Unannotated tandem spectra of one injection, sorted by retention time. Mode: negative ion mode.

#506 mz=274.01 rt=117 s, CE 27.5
192.04=634
194.20=10000

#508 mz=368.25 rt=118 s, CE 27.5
147.00=814
164.09=10000
165.05=738
259.03=1138
287.09=3347
288.07=746
323.24=682
324.05=983
351.17=1182
352.17=660

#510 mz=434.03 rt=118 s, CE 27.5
192.00=3306
241.00=10000
241.96=566
354.09=6328
355.14=994

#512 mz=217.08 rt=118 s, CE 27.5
79.91=504
80.96=1458
136.93=10000
137.99=737
216.98=730

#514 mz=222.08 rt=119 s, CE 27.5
178.19=10000

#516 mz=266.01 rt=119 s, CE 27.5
133.92=10000

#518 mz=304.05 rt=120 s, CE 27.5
222.05=2207
224.05=10000
225.17=1126

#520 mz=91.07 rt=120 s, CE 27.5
58.90=506
70.91=796
89.00=423
91.01=10000

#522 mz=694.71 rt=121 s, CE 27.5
561.07=671
583.00=4592
584.06=1060
663.59=2734
664.67=728
670.32=534
671.03=604
676.52=2332
677.59=533
685.55=10000

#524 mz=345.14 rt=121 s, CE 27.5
263.15=1210
265.08=10000
266.12=893

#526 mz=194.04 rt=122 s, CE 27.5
120.97=1133
148.99=10000
150.07=909
165.99=681
178.97=2634
179.96=473
194.09=5239

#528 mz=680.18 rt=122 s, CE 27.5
221.02=687
383.07=1935
407.14=1400
425.17=1251
485.16=10000
486.18=1798
585.94=665
636.47=1198
662.53=1451
663.18=683

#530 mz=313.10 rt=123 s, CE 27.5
232.50=711
233.13=10000
234.18=1262
268.17=424

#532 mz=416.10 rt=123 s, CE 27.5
206.08=474
223.10=1547
292.13=10000
336.09=5654
354.16=826
372.12=1421
381.10=696
398.06=2252
399.13=4495

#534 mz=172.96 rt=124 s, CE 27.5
79.84=657
92.97=2368
94.02=120
108.98=226
145.94=372
153.97=198
172.89=10000

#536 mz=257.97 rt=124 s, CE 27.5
80.95=674
177.99=10000
179.13=869

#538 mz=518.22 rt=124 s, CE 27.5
194.00=10000

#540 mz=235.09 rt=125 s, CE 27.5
73.98=958
159.95=10000
161.05=551
190.99=5405

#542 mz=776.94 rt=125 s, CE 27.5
257.97=10000
518.19=1048
540.23=505

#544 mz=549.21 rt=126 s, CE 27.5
190.08=2876
192.14=1746
195.90=2212
310.13=1508
343.22=2224
352.00=4048
353.20=1550
354.16=10000
358.19=9785
387.03=9326

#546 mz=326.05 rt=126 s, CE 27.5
164.02=1670
235.99=10000
266.03=481
278.05=5190
308.17=422

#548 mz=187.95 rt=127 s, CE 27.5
144.11=10000

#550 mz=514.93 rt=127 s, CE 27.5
163.94=502
187.94=10000
236.06=1278
278.05=491
326.16=7100

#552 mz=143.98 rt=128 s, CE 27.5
143.03=463
143.99=10000

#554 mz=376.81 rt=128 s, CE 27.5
144.03=458
188.07=10000

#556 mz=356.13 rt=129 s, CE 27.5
194.08=10000

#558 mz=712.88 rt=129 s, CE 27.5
356.21=10000

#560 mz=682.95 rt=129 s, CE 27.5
236.06=1731
278.12=894
324.25=600
325.99=10000
356.24=456

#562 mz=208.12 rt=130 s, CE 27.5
119.15=469
120.05=1904
121.05=941
146.06=764
163.24=568
164.09=10000
190.05=866

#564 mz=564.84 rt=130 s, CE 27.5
194.09=807
355.57=1301
356.17=10000

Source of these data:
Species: Rattus norvegicus
Instrument: Thermo Q Exactive Orbitrap
Preparation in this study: Brain hemisphere flash frozen in liquid nitrogen; reversed phase ACE Excel 2 C18-PFP column (100 x 2.1 mm, 2 um); Thermo Q Exactive Orbitrap, positive and negative modes.
Material: brain tissue
Method: negative mode, reversed phase C18-PFP
Sample: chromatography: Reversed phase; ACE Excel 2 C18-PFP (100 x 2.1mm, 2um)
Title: Cocaine administration and withdrawal
Accession: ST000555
